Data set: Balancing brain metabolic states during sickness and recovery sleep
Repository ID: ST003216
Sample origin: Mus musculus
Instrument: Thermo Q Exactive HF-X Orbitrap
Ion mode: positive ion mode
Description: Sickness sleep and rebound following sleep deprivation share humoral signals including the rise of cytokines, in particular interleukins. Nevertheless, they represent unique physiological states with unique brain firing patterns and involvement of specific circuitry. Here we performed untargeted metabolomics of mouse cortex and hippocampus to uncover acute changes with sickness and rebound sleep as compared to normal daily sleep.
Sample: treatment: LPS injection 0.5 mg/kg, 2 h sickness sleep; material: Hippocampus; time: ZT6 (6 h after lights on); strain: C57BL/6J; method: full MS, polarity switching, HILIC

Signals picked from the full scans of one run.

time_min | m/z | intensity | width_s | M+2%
14.43 | 904.7698 | 7.3e5 | 114 | -
14.43 | 194.0198 | 3.2e5 | 12 | -
14.45 | 114.0662 | 3.3e6 | 15 | -
14.45 | 124.0869 | 1.6e6 | 11 | -
14.45 | 176.9667 | 8.1e5 | 17 | -
14.45 | 193.9927 | 3.1e5 | 16 | -
14.47 | 86.0600 | 1.1e6 | 44 | -
14.47 | 176.9910 | 7.8e5 | 12 | -
14.49 | 124.0968 | 2.4e6 | 90 | -
14.49 | 176.9527 | 8.1e5 | 7 | -
14.49 | 352.8815 | 3.3e5 | 22 | -
14.49 | 193.9756 | 3.0e5 | 34 | -
14.64 | 212.0892 | 4.2e5 | 39 | -
14.64 | 193.9928 | 3.4e5 | 27 | -
14.67 | 136.0618 | 1.6e6 | 41 | -
14.69 | 98.9841 | 1.4e6 | 14 | -
14.71 | 132.1019 | 2.4e6 | 27 | -
14.75 | 212.1196 | 3.6e5 | 30 | -
14.79 | 104.0705 | 4.8e6 | 17 | -
14.79 | 122.0811 | 2.7e6 | 12 | -
14.79 | 193.9768 | 2.9e5 | 14 | -
14.84 | 176.9670 | 8.5e5 | 25 | -
14.86 | 130.0499 | 2.1e6 | 23 | -
14.86 | 124.0968 | 2.0e6 | 25 | -
14.88 | 104.0705 | 4.2e6 | 9 | -
14.88 | 236.9377 | 3.1e5 | 110 | -
14.88 | 212.1213 | 3.0e5 | 7 | -
14.88 | 352.9910 | 2.7e5 | 8 | -
14.90 | 176.9912 | 6.5e5 | 6 | -
14.90 | 352.8820 | 3.0e5 | 19 | -
14.94 | 86.0600 | 1.1e6 | 53 | -
14.97 | 135.1015 | 2.4e6 | 32 | -
14.99 | 132.1018 | 2.2e6 | 7 | -
14.99 | 176.9528 | 7.1e5 | 5 | -
15.03 | 124.0869 | 1.4e6 | 127 | -
15.03 | 176.9670 | 7.7e5 | 28 | -
15.03 | 352.9231 | 5.3e5 | 44 | -
15.03 | 212.0894 | 4.2e5 | 29 | -
15.03 | 193.9930 | 3.3e5 | 42 | -
15.03 | 253.9643 | 2.4e5 | 102 | -
15.05 | 132.1019 | 2.1e6 | 5 | -
15.09 | 124.0968 | 2.3e6 | 18 | -
15.09 | 176.9670 | 7.7e5 | 21 | -
15.09 | 352.8834 | 3.4e5 | 11 | -
15.11 | 176.9758 | 8.1e5 | 36 | -
15.11 | 176.9521 | 7.6e5 | 5 | -
15.11 | 194.0030 | 3.4e5 | 66 | -
15.11 | 176.9783 | 2.7e5 | 16 | -
15.12 | 122.0811 | 2.7e6 | 28 | -
15.12 | 212.0704 | 3.5e5 | 18 | -
15.16 | 394.8910 | 8.6e5 | 111 | -
15.18 | 130.0499 | 2.5e6 | 24 | -
15.18 | 176.9909 | 7.4e5 | 11 | -
15.18 | 194.0206 | 2.5e5 | 11 | -
15.20 | 352.8823 | 3.0e5 | 5 | -
15.26 | 135.1015 | 2.6e6 | 18 | -
15.26 | 98.9841 | 1.3e6 | 10 | -
15.26 | 352.9246 | 5.8e5 | 9 | -
15.26 | 193.9926 | 3.4e5 | 37 | -
15.27 | 104.0705 | 4.5e6 | 5 | -
15.27 | 552.8444 | 2.1e6 | 245 | -
15.29 | 124.0968 | 2.2e6 | 5 | -
15.33 | 176.9897 | 7.2e5 | 10 | -
15.33 | 411.9174 | 3.9e5 | 118 | -
15.39 | 176.9524 | 7.3e5 | 7 | -
15.39 | 176.9666 | 7.1e5 | 19 | -
15.39 | 213.0947 | 3.2e5 | 52 | -
15.44 | 132.1019 | 2.7e6 | 23 | -
15.46 | 86.0600 | 1.1e6 | 72 | -
15.46 | 193.9765 | 3.2e5 | 20 | -
15.48 | 176.9763 | 6.5e5 | 7 | -
15.52 | 212.0902 | 4.7e5 | 27 | -
15.52 | 212.1201 | 3.4e5 | 11 | -
15.54 | 104.0705 | 5.0e6 | 24 | -
15.54 | 122.0811 | 3.5e6 | 10 | -
15.54 | 212.1010 | 4.2e5 | 25 | -
15.56 | 194.0844 | 4.8e6 | 62 | -
15.56 | 114.0662 | 3.9e6 | 46 | -
15.56 | 171.1128 | 2.7e6 | 81 | -
15.56 | 130.0498 | 2.7e6 | 28 | -
15.56 | 135.1015 | 2.7e6 | 12 | -
15.56 | 132.1019 | 2.7e6 | 7 | -
15.56 | 124.0968 | 2.2e6 | 55 | -
15.56 | 136.0618 | 1.6e6 | 100 | -
15.56 | 136.0216 | 1.5e6 | 554 | -
15.56 | 128.1069 | 1.5e6 | 21 | -
15.56 | 176.9666 | 9.8e5 | 26 | -
15.56 | 176.9675 | 7.8e5 | 15 | -
15.56 | 235.9662 | 6.1e5 | 113 | -
15.56 | 212.0893 | 5.2e5 | 56 | -
15.56 | 212.0707 | 4.3e5 | 24 | -
15.56 | 352.9243 | 4.2e5 | 19 | -
15.57 | 98.9841 | 1.5e6 | 20 | -
15.57 | 176.9898 | 7.4e5 | 14 | -
15.57 | 352.9219 | 4.8e5 | 14 | -
15.57 | 254.9482 | 4.6e5 | 107 | -
15.57 | 352.9511 | 3.2e5 | 16 | -
15.59 | 214.9270 | 4.8e5 | 111 | -
15.59 | 212.1209 | 3.4e5 | 8 | -
15.61 | 176.9527 | 7.0e5 | 14 | -
15.63 | 352.9476 | 4.2e5 | 26 | -
15.63 | 176.9884 | 3.6e5 | 8 | -
15.63 | 176.9783 | 3.3e5 | 6 | -
15.63 | 194.0030 | 3.1e5 | 24 | -
15.65 | 176.9758 | 7.5e5 | 33 | -
15.69 | 240.1421 | 4.0e5 | 293 | -
15.69 | 352.9907 | 2.6e5 | 18 | -
15.72 | 902.8095 | 4.8e5 | 10 | -
15.72 | 750.7882 | 2.5e5 | 9 | -
15.74 | 550.8805 | 4.1e6 | 11 | 4
15.74 | 726.8451 | 1.5e6 | 10 | -
15.74 | 574.8260 | 5.1e5 | 10 | -
15.74 | 416.8728 | 2.5e5 | 10 | -
15.74 | 572.8499 | 2.4e5 | 8 | -
15.76 | 924.7908 | 4.4e5 | 7 | -
15.76 | 396.8865 | 2.5e5 | 9 | -
15.78 | 104.0705 | 4.6e6 | 14 | -
15.78 | 572.8623 | 3.5e6 | 7 | 3
15.78 | 135.1015 | 2.5e6 | 5 | -
15.78 | 132.1019 | 2.2e6 | 14 | -
15.78 | 748.8268 | 1.2e6 | 8 | -
15.78 | 946.7726 | 4.0e5 | 6 | -
15.80 | 114.0662 | 3.1e6 | 12 | -
15.80 | 122.0811 | 2.9e6 | 35 | -
15.80 | 594.8443 | 2.5e6 | 7 | -
15.80 | 770.8084 | 1.1e6 | 6 | -
15.82 | 418.8805 | 5.2e6 | 7 | -
15.82 | 616.8263 | 2.2e6 | 6 | -
15.82 | 792.7904 | 9.3e5 | 6 | -
15.82 | 814.7725 | 7.8e5 | 5 | -
15.82 | 836.7542 | 7.0e5 | 6 | -
15.82 | 202.9245 | 4.1e5 | 21 | -
15.84 | 440.8625 | 4.2e6 | 7 | -
15.84 | 462.8445 | 3.3e6 | 7 | -
15.84 | 638.8084 | 2.0e6 | 6 | -
15.84 | 660.7904 | 1.6e6 | 6 | -
15.84 | 682.7723 | 1.5e6 | 6 | -
15.84 | 261.9615 | 9.5e5 | 23 | -
15.84 | 880.7180 | 5.9e5 | 5 | -
15.84 | 858.7363 | 5.8e5 | 5 | -
15.84 | 766.7545 | 5.2e5 | 7 | -
15.84 | 902.7003 | 4.3e5 | 5 | -
15.84 | 850.7369 | 2.5e5 | 5 | -
15.86 | 484.8265 | 1.5e6 | 8 | -
15.86 | 546.8269 | 9.5e5 | 8 | -
15.86 | 506.8084 | 6.8e5 | 8 | -
15.86 | 704.7545 | 4.7e5 | 6 | -
15.86 | 630.8091 | 4.4e5 | 7 | -
15.86 | 283.9433 | 3.5e5 | 19 | -
15.86 | 788.7361 | 2.9e5 | 7 | -
15.86 | 726.7361 | 2.5e5 | 5 | -
15.88 | 286.8807 | 4.4e6 | 17 | -
15.88 | 590.7907 | 6.1e5 | 8 | -
15.88 | 568.8090 | 5.6e5 | 7 | -
15.88 | 432.8633 | 4.1e5 | 16 | -
15.88 | 736.7734 | 3.4e5 | 7 | -
15.88 | 612.7727 | 3.4e5 | 9 | -
15.88 | 674.7733 | 3.1e5 | 6 | -
15.88 | 714.7914 | 2.9e5 | 8 | -
15.88 | 546.8009 | 2.9e5 | 7 | -
15.88 | 820.7557 | 2.8e5 | 6 | -
15.88 | 282.9093 | 2.8e5 | 19 | -
15.89 | 326.8732 | 2.7e6 | 17 | -
15.89 | 410.8814 | 7.8e5 | 16 | -
15.89 | 348.8810 | 6.8e5 | 17 | -
15.89 | 494.8636 | 6.6e5 | 17 | -
15.89 | 370.8629 | 6.4e5 | 17 | -
15.89 | 578.8459 | 5.6e5 | 16 | -
15.89 | 696.7550 | 4.8e5 | 7 | -
15.89 | 622.8099 | 3.8e5 | 12 | -
15.89 | 706.7920 | 3.7e5 | 12 | -
15.89 | 516.8455 | 3.6e5 | 16 | -
15.89 | 652.7911 | 3.5e5 | 7 | -
15.89 | 326.8990 | 3.4e5 | 17 | -
15.89 | 758.7547 | 2.7e5 | 7 | -
15.89 | 718.7371 | 2.6e5 | 7 | -
15.91 | 392.8448 | 2.2e6 | 16 | -
15.91 | 432.8374 | 1.3e6 | 16 | -
15.91 | 666.7737 | 7.0e5 | 14 | -
15.91 | 684.8100 | 5.5e5 | 14 | -
15.91 | 582.7913 | 5.2e5 | 14 | -
15.91 | 498.8090 | 5.0e5 | 15 | -
15.91 | 538.8275 | 4.8e5 | 15 | -
15.91 | 644.7917 | 4.7e5 | 14 | -
15.91 | 688.7556 | 4.2e5 | 14 | -
15.91 | 600.8278 | 3.5e5 | 12 | -
15.91 | 790.7745 | 2.7e5 | 14 | -
15.91 | 662.8284 | 2.5e5 | 15 | -
15.93 | 560.8095 | 6.4e5 | 14 | -
15.93 | 454.8453 | 4.5e5 | 16 | -
15.93 | 476.8271 | 4.0e5 | 16 | -
15.93 | 472.8278 | 3.1e5 | 11 | -
15.93 | 768.7924 | 3.0e5 | 14 | -
15.93 | 669.8194 | 2.8e5 | 9 | -
15.93 | 750.7558 | 2.8e5 | 11 | -
15.93 | 673.8190 | 2.5e5 | 6 | -
15.95 | 538.8017 | 4.0e5 | 15 | -
15.95 | 604.7734 | 3.7e5 | 15 | -
15.95 | 128.9572 | 3.3e5 | 5 | -
15.95 | 711.8101 | 2.7e5 | 8 | -
15.95 | 852.7747 | 2.6e5 | 11 | -
15.95 | 874.7566 | 2.5e5 | 10 | -
15.97 | 234.0770 | 2.4e6 | 21 | 5
15.97 | 128.9651 | 8.1e5 | 5 | -
15.97 | 212.0327 | 3.3e5 | 11 | -
15.97 | 705.8380 | 3.2e5 | 9 | -
15.97 | 516.8199 | 3.0e5 | 15 | -
15.99 | 716.8295 | 5.2e5 | 11 | -
15.99 | 530.8283 | 5.1e5 | 11 | -
15.99 | 663.8470 | 4.1e5 | 7 | -
15.99 | 610.8650 | 3.8e5 | 11 | -
15.99 | 393.8639 | 2.5e5 | 10 | -
15.99 | 590.8555 | 2.5e5 | 7 | -
16.01 | 380.8742 | 4.5e6 | 12 | -
16.01 | 446.8460 | 3.8e6 | 12 | -
16.01 | 486.8385 | 2.1e6 | 11 | -
16.01 | 552.8102 | 1.8e6 | 11 | -
16.01 | 296.9179 | 1.8e6 | 12 | -
16.01 | 424.8639 | 9.8e5 | 12 | -
16.01 | 380.9001 | 9.7e5 | 14 | -
16.01 | 526.8829 | 9.6e5 | 14 | -
16.01 | 212.9358 | 9.1e5 | 11 | -
16.01 | 592.8027 | 8.1e5 | 11 | -
16.01 | 658.7744 | 7.5e5 | 11 | -
16.01 | 252.9281 | 6.4e5 | 12 | -
16.01 | 548.8648 | 6.2e5 | 12 | -
16.01 | 486.8643 | 5.9e5 | 12 | -
16.01 | 636.7924 | 5.7e5 | 10 | -
16.01 | 654.8289 | 4.9e5 | 10 | -
16.01 | 508.8463 | 4.3e5 | 11 | -
16.01 | 698.7927 | 3.7e5 | 9 | -
16.01 | 621.8560 | 3.6e5 | 9 | -
16.01 | 647.8374 | 3.4e5 | 11 | -
16.01 | 742.8108 | 3.3e5 | 10 | -
16.01 | 605.8464 | 3.2e5 | 10 | -
16.01 | 700.8193 | 3.1e5 | 10 | -
16.01 | 435.8551 | 3.0e5 | 10 | -
16.01 | 579.8646 | 3.0e5 | 11 | -
16.01 | 676.8106 | 3.0e5 | 12 | -
16.01 | 753.8016 | 2.8e5 | 8 | -
16.01 | 674.8379 | 2.8e5 | 9 | -
16.01 | 658.8286 | 2.8e5 | 12 | -
16.01 | 466.8424 | 2.8e5 | 7 | -
16.01 | 541.8194 | 2.7e5 | 8 | -
16.01 | 884.7934 | 2.7e5 | 10 | -
16.01 | 419.8453 | 2.6e5 | 11 | -
16.01 | 694.8472 | 2.6e5 | 12 | -
16.03 | 105.0423 | 2.1e6 | 12 | -
16.03 | 274.9359 | 2.1e6 | 11 | -
16.03 | 318.8998 | 1.9e6 | 12 | -
16.03 | 208.9385 | 1.4e6 | 12 | -
16.03 | 358.9182 | 1.1e6 | 12 | -
16.03 | 632.8470 | 7.7e5 | 10 | -
16.03 | 402.8821 | 7.2e5 | 14 | -
16.03 | 570.8467 | 5.1e5 | 12 | -
16.03 | 614.8104 | 4.5e5 | 11 | -
16.03 | 464.8826 | 4.0e5 | 12 | -
16.03 | 592.8280 | 3.9e5 | 11 | -
16.03 | 800.8117 | 3.8e5 | 11 | -
16.03 | 442.9005 | 3.7e5 | 12 | -
16.04 | 106.9715 | 1.6e6 | 12 | -
16.04 | 358.8924 | 3.7e5 | 12 | -
16.04 | 157.0835 | 2.6e5 | 14 | -
16.06 | 78.9556 | 1.8e6 | 4 | -
16.08 | 502.8124 | 5.2e5 | 6 | -
16.08 | 128.9440 | 2.8e5 | 8 | -
16.10 | 290.8840 | 2.4e6 | 7 | -
16.10 | 356.8557 | 1.4e6 | 7 | -
16.10 | 396.8482 | 1.1e6 | 6 | -
16.10 | 462.8198 | 7.7e5 | 6 | -
16.10 | 84.9112 | 7.4e5 | 12 | -
16.10 | 568.7843 | 4.6e5 | 7 | -
16.10 | 448.8114 | 4.1e5 | 7 | -
16.10 | 334.8736 | 3.8e5 | 7 | -
16.10 | 86.9087 | 3.3e5 | 11 | -
16.10 | 224.9123 | 2.6e5 | 7 | -
16.12 | 184.9200 | 3.6e6 | 8 | -
16.12 | 250.8916 | 3.2e6 | 7 | -
16.12 | 280.8728 | 1.7e6 | 7 | -
16.12 | 302.8547 | 9.6e5 | 7 | -
16.12 | 342.8471 | 7.2e5 | 7 | -
16.12 | 408.8188 | 6.4e5 | 6 | -
16.12 | 412.8220 | 6.2e5 | 6 | -
16.12 | 478.7941 | 4.7e5 | 5 | -
16.12 | 312.8918 | 4.2e5 | 7 | -
16.12 | 290.9098 | 3.7e5 | 8 | -
16.12 | 478.8185 | 3.3e5 | 5 | -
16.12 | 518.7864 | 3.2e5 | 5 | -
16.12 | 426.8554 | 2.7e5 | 6 | -
16.12 | 396.8743 | 2.7e5 | 5 | -
16.12 | 514.7833 | 2.5e5 | 5 | -
16.14 | 258.8909 | 2.5e6 | 7 | -
16.14 | 266.8655 | 2.1e6 | 6 | -
16.14 | 306.8579 | 1.1e6 | 7 | -
16.14 | 372.8296 | 8.5e5 | 6 | -
16.14 | 358.8211 | 5.1e5 | 5 | -
16.14 | 424.7927 | 4.8e5 | 5 | -
16.14 | 428.7961 | 4.2e5 | 6 | -
16.14 | 464.7853 | 4.2e5 | 3 | -
16.14 | 434.8546 | 3.5e5 | 6 | -
16.14 | 494.7679 | 3.5e5 | 5 | -
16.14 | 456.8364 | 3.4e5 | 6 | -
16.14 | 350.8478 | 2.7e5 | 5 | -
16.14 | 442.8292 | 2.6e5 | 5 | -
16.16 | 200.8939 | 3.0e6 | 6 | -
16.16 | 79.9897 | 2.1e6 | 6 | -
16.16 | 296.8467 | 1.2e6 | 6 | -
16.16 | 322.8318 | 1.1e6 | 6 | -
16.16 | 318.8286 | 8.5e5 | 6 | -
16.16 | 122.9455 | 7.2e5 | 10 | -
16.16 | 388.8034 | 6.6e5 | 5 | -
16.16 | 374.7950 | 4.1e5 | 6 | -
16.16 | 202.8920 | 3.7e5 | 6 | -
16.16 | 440.7667 | 3.4e5 | 5 | -
16.16 | 306.8839 | 3.2e5 | 6 | -
16.16 | 328.8658 | 3.0e5 | 6 | -
16.16 | 480.7589 | 2.8e5 | 5 | -
16.16 | 268.8635 | 2.6e5 | 6 | -
16.18 | 236.9090 | 4.5e6 | 9 | -
16.18 | 282.8394 | 2.1e6 | 6 | -
16.18 | 334.8024 | 6.7e5 | 6 | -
16.18 | 404.7774 | 6.3e5 | 5 | -
16.18 | 80.9538 | 5.3e5 | 9 | -
16.18 | 284.8375 | 4.2e5 | 6 | -
16.18 | 412.8727 | 3.2e5 | 9 | -
16.18 | 450.8285 | 3.0e5 | 7 | -
16.18 | 344.8397 | 2.9e5 | 6 | -
16.18 | 238.9070 | 2.9e5 | 9 | -
16.18 | 472.8107 | 2.9e5 | 6 | -
16.18 | 456.7407 | 2.8e5 | 5 | -
16.18 | 314.8186 | 2.7e5 | 9 | -
16.18 | 510.7663 | 2.6e5 | 6 | -
16.19 | 274.8647 | 2.7e6 | 8 | -
16.19 | 312.8205 | 1.5e6 | 8 | -
16.19 | 338.8057 | 8.6e5 | 6 | -
16.19 | 420.7513 | 4.9e5 | 6 | -
16.19 | 390.7688 | 4.0e5 | 5 | -
16.19 | 276.8629 | 3.1e5 | 8 | -
16.19 | 476.7179 | 3.0e5 | 5 | -
16.19 | 472.7149 | 2.9e5 | 5 | -
16.21 | 298.8133 | 2.8e6 | 9 | -
16.21 | 216.8678 | 2.5e6 | 9 | -
16.21 | 350.7763 | 7.4e5 | 9 | -
16.21 | 322.8578 | 5.6e5 | 8 | -
16.21 | 218.8659 | 5.3e5 | 8 | -
16.21 | 406.7428 | 4.4e5 | 7 | -
16.21 | 474.7771 | 2.6e5 | 8 | -
16.23 | 171.1128 | 1.9e6 | 10 | -
16.23 | 354.7796 | 1.1e6 | 9 | -
16.23 | 300.8115 | 7.1e5 | 9 | -
16.23 | 436.7254 | 6.3e5 | 9 | -
16.23 | 360.8135 | 4.5e5 | 9 | -
16.23 | 356.7777 | 4.0e5 | 8 | -
16.23 | 398.7696 | 3.6e5 | 8 | -
16.23 | 622.7265 | 3.5e5 | 8 | -
16.23 | 438.7235 | 3.3e5 | 9 | -
16.23 | 492.6918 | 3.3e5 | 8 | -
16.23 | 260.8576 | 3.1e5 | 8 | -
16.23 | 176.9664 | 2.9e5 | 16 | -
16.23 | 574.6376 | 2.8e5 | 7 | -
16.23 | 488.6884 | 2.6e5 | 8 | -
16.25 | 232.0404 | 4.5e5 | 20 | -
16.25 | 440.7859 | 3.3e5 | 12 | -
16.25 | 460.7698 | 2.8e5 | 9 | -
16.27 | 79.9897 | 4.8e6 | 7 | -
16.27 | 114.0662 | 3.2e6 | 20 | -
16.27 | 180.8715 | 8.8e5 | 11 | -
16.27 | 514.6996 | 4.8e5 | 11 | -
16.29 | 232.8417 | 3.0e6 | 11 | -
16.29 | 316.7853 | 1.7e6 | 11 | -
16.29 | 276.8314 | 1.3e6 | 11 | -
16.29 | 140.9176 | 8.4e5 | 11 | -
16.29 | 638.7004 | 8.4e5 | 10 | -
16.29 | 538.7441 | 5.3e5 | 11 | -
16.29 | 454.6972 | 5.3e5 | 11 | -
16.29 | 378.7856 | 4.7e5 | 12 | -
16.29 | 508.6664 | 3.9e5 | 10 | -
16.29 | 590.6114 | 3.7e5 | 10 | -
16.29 | 552.6554 | 3.2e5 | 10 | -
16.29 | 738.6562 | 2.8e5 | 9 | -
16.31 | 314.7872 | 5.3e6 | 11 | -
16.31 | 338.8317 | 2.8e6 | 11 | 26
16.31 | 370.7536 | 1.9e6 | 12 | -
16.31 | 376.7876 | 1.4e6 | 11 | -
16.31 | 452.6993 | 1.2e6 | 10 | -
16.31 | 438.7879 | 1.2e6 | 11 | -
16.31 | 372.7517 | 8.2e5 | 11 | -
16.31 | 234.8398 | 8.1e5 | 11 | -
16.31 | 476.7439 | 7.7e5 | 9 | -
16.31 | 330.7926 | 7.3e5 | 17 | -
16.31 | 414.7434 | 7.1e5 | 12 | -
16.31 | 368.7484 | 4.7e5 | 16 | -
16.31 | 676.6564 | 4.7e5 | 10 | -
16.31 | 640.6983 | 4.2e5 | 11 | -
16.31 | 690.6635 | 3.9e5 | 13 | -
16.31 | 278.8296 | 3.7e5 | 11 | -
16.31 | 592.6092 | 3.5e5 | 7 | -
16.31 | 416.7414 | 3.1e5 | 10 | -
16.31 | 478.7418 | 3.0e5 | 11 | -
16.31 | 628.6632 | 3.0e5 | 13 | -
